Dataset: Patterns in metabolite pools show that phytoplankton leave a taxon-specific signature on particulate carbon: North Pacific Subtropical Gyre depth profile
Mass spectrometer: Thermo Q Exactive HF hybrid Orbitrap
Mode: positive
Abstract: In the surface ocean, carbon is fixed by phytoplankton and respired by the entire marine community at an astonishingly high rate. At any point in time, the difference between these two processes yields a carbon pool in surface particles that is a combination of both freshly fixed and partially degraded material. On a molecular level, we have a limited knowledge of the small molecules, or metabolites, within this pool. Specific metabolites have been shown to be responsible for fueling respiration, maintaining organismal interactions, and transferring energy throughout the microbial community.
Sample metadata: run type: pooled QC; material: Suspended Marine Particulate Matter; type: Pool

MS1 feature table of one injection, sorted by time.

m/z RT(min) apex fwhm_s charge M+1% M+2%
186.055 0.93 2.1e5 2 - - -
261.059 0.93 2.1e5 1 - - -
154.072 0.93 1.8e5 2 - - -
227.082 0.93 1.8e5 2 - - -
236.009 0.93 1.8e5 1 - - -
189.005 0.93 1.7e5 2 - - -
267.962 0.93 1.6e5 1 - - -
219.072 0.93 1.5e5 2 - - -
204.066 0.93 1.4e5 2 - - -
110.035 0.93 1.3e5 1 - - -
232.061 0.93 1.2e5 2 - - -
238.043 0.93 1.1e5 1 - - -
191.034 0.93 1.0e5 2 - - -
219.892 0.93 6.1e4 2 - - -
218.920 0.93 6.0e4 9 - - -
300.877 0.93 4.7e4 5 - - -
224.078 0.94 3.6e5 2 - - -
113.035 0.94 9.0e4 1 - - -
217.155 0.94 8.6e4 4 - - -
186.149 0.94 7.3e4 2 - - -
127.112 0.94 5.0e4 5 - - -
265.016 0.94 3.0e5 11 1 22 30
252.163 0.94 1.9e5 2 - - -
260.936 0.94 1.7e5 15 - - -
208.101 0.94 1.6e5 2 - - -
219.134 0.94 1.6e5 5 - - -
262.933 0.94 1.3e5 14 - - -
245.959 0.94 1.3e5 11 - - -
198.149 0.94 1.1e5 2 - - -
346.889 0.94 9.0e4 19 - - -
310.177 0.94 8.6e4 2 - - -
192.882 0.94 6.4e4 12 - - -
144.004 0.94 6.1e4 6 - - -
324.809 0.94 6.1e4 4 - - -
279.902 0.94 5.7e4 7 - - -
263.888 0.94 5.5e4 3 - - -
202.874 0.94 4.9e4 4 - - -
244.958 0.95 4.3e5 12 - - -
95.045 0.95 3.7e5 16 - - -
249.074 0.95 8.7e4 2 - - -
304.811 0.95 8.3e4 13 - - -
156.984 0.95 7.8e4 16 - - -
163.019 0.95 7.7e4 9 - - -
160.023 0.95 7.3e4 4 - - -
237.021 0.95 6.5e4 4 - - -
418.732 0.95 6.4e4 3 - - -
239.917 0.95 6.3e4 6 - - -
358.776 0.95 5.5e4 3 - - -
256.176 0.95 9.4e4 2 - - -
227.566 0.95 8.4e4 1 - - -
190.848 0.95 6.9e4 12 - - -
184.031 0.96 4.9e5 14 - - -
246.956 0.96 4.3e5 12 - - -
450.140 0.96 4.0e5 2 - - -
196.046 0.96 3.7e5 2 - - -
166.065 0.96 3.5e5 16 - - -
438.161 0.96 3.4e5 2 - - -
189.124 0.96 2.5e5 4 - - -
251.940 0.96 2.5e5 13 - - -
240.109 0.96 1.6e5 3 - - -
154.036 0.96 1.5e5 12 - - -
219.577 0.96 1.5e5 2 - - -
237.072 0.96 1.4e5 2 - - -
177.014 0.96 9.7e4 1 - - -
257.985 0.96 7.1e4 12 - - -
432.695 0.96 6.9e4 8 - - -
370.742 0.96 6.4e4 11 - - -
186.028 0.96 6.3e4 5 - - -
338.857 0.96 6.1e4 4 - - -
142.010 0.96 6.0e4 13 - - -
338.778 0.96 5.2e4 4 - - -
414.163 0.96 4.9e5 2 1 22 -
238.094 0.96 3.5e5 2 - - -
436.145 0.96 2.9e5 2 - - -
168.016 0.96 1.8e5 16 - - -
198.996 0.96 1.7e5 2 - - -
175.097 0.96 1.5e5 3 - - -
198.965 0.96 1.4e5 15 - - -
228.080 0.96 1.4e5 2 - - -
452.137 0.96 1.3e5 2 - - -
448.168 0.96 1.2e5 2 - - -
212.023 0.96 9.7e4 1 - - -
214.057 0.96 8.8e4 2 - - -
239.083 0.96 8.7e4 1 - - -
287.897 0.96 7.0e4 7 - - -
256.954 0.96 6.7e4 1 - - -
163.012 0.96 5.4e4 2 - - -
210.914 0.96 5.3e4 6 - - -
284.850 0.96 5.2e4 3 - - -
246.145 0.96 5.1e4 3 - - -
183.034 0.97 1.3e5 13 - - -
201.066 0.97 9.1e4 2 - - -
174.527 0.97 7.0e4 7 - - -
145.001 0.97 6.5e4 7 - - -
194.929 0.97 5.3e4 10 - - -
317.135 0.97 5.9e5 2 1 13 -
160.982 0.97 1.4e5 2 - - -
236.150 0.97 1.3e5 2 - - -
121.065 0.97 8.6e4 2 - - -
304.914 0.97 7.1e4 12 - - -
182.965 0.97 6.9e4 1 - - -
221.041 0.97 6.4e4 1 - - -
119.036 0.97 6.3e4 12 - - -
119.050 0.98 4.1e5 2 - - -
147.044 0.98 3.2e5 2 - - -
91.055 0.98 2.4e5 3 - - -
226.045 0.98 2.2e5 2 - - -
272.038 0.98 9.9e4 2 - - -
284.004 0.98 8.8e4 1 - - -
430.697 0.98 7.4e4 15 - - -
266.034 0.98 6.6e4 1 - - -
362.770 0.98 6.4e4 8 - - -
396.816 0.98 6.4e4 10 - - -
104.031 0.98 5.1e4 6 - - -
250.056 0.98 1.7e5 2 - - -
291.083 0.98 8.3e4 1 - - -
147.031 0.98 8.3e4 18 - - -
200.859 0.98 7.8e4 10 - - -
348.807 0.98 5.7e4 3 - - -
247.129 0.99 1.5e5 3 - - -
166.073 0.99 6.6e4 1 - - -
126.067 0.99 5.8e4 4 - - -
185.165 1.00 1.5e5 2 - - -
194.140 1.00 2.2e5 3 - - -
270.965 1.00 2.2e5 12 - - -
181.072 1.00 1.5e5 16 - - -
161.598 1.00 1.3e5 2 - - -
156.139 1.00 9.8e4 2 - - -
126.042 1.00 9.2e4 16 - - -
412.697 1.00 5.9e4 3 - - -
203.139 1.01 3.5e5 10 - - -
124.076 1.01 1.5e5 2 - - -
338.183 1.01 1.3e5 2 - - -
162.002 1.01 8.2e4 8 - - -
410.700 1.01 7.5e4 14 - - -
408.703 1.01 7.3e4 12 - - -
277.850 1.01 6.8e4 8 - - -
257.978 1.01 5.2e4 7 - - -
332.955 1.01 5.2e4 5 - - -
338.960 1.01 5.1e4 3 - - -
281.948 1.01 5.1e4 7 - - -
237.021 1.01 5.0e4 2 - - -
306.766 1.01 4.9e4 2 - - -
90.527 1.01 4.2e5 17 - - -
94.546 1.01 2.4e5 18 - - -
169.085 1.01 1.7e5 2 - - -
273.856 1.01 9.0e4 14 - - -
270.870 1.01 8.2e4 8 - - -
354.738 1.01 8.2e4 11 - - -
109.029 1.01 7.8e4 12 - - -
187.060 1.01 7.7e4 4 - - -
337.162 1.01 6.1e4 1 - - -
284.850 1.01 6.0e4 2 - - -
186.185 1.01 5.8e4 13 - - -
398.753 1.01 5.6e4 6 - - -
125.091 1.01 5.3e4 4 - - -
285.145 1.02 3.5e5 3 2 29 -
122.548 1.02 2.1e5 16 - - -
183.598 1.02 9.4e4 2 - - -
154.134 1.02 5.2e4 3 - - -
282.095 1.02 1.5e5 2 - - -
93.045 1.02 1.0e5 2 - - -
118.972 1.02 5.5e4 2 - - -
175.079 1.03 2.4e5 2 - - -
206.121 1.03 1.1e5 3 - - -
154.014 1.03 9.7e4 13 - - -
182.590 1.03 9.0e4 6 - - -
171.025 1.03 4.8e4 6 - - -
100.113 1.03 5.6e5 2 - - -
222.116 1.03 3.4e5 3 - - -
158.118 1.03 2.8e5 3 - - -
174.124 1.03 4.7e4 4 - - -
160.108 1.04 4.1e5 2 - - -
269.088 1.04 2.7e5 2 - - -
390.188 1.04 6.3e4 2 - - -
349.029 1.04 5.9e4 2 - - -
167.549 1.04 5.3e4 2 - - -
102.536 1.04 1.9e5 16 - - -
141.047 1.04 1.2e5 4 - - -
187.144 1.05 2.6e5 4 - - -
269.102 1.05 1.5e5 2 - - -
290.086 1.05 1.3e5 2 - - -
260.197 1.05 1.2e5 3 - - -
336.079 1.05 8.4e4 1 - - -
209.102 1.05 7.3e4 1 - - -
153.041 1.06 3.6e5 2 - - -
202.997 1.06 2.4e5 38 - - -
283.127 1.06 1.0e5 4 - - -
125.045 1.06 9.3e4 17 - - -
245.936 1.06 8.6e4 15 - - -
211.003 1.06 7.0e4 150 - - -
111.117 1.06 6.2e4 59 - - -
254.160 1.06 5.1e4 2 - - -
142.939 1.06 3.8e5 42 - - -
212.074 1.06 3.2e5 157 - - -
124.076 1.06 2.2e5 2 - - -
123.055 1.06 2.0e5 2 - - -
165.071 1.06 1.7e5 16 - - -
217.934 1.06 1.6e5 3 - - -
216.280 1.06 1.6e5 3 - - -
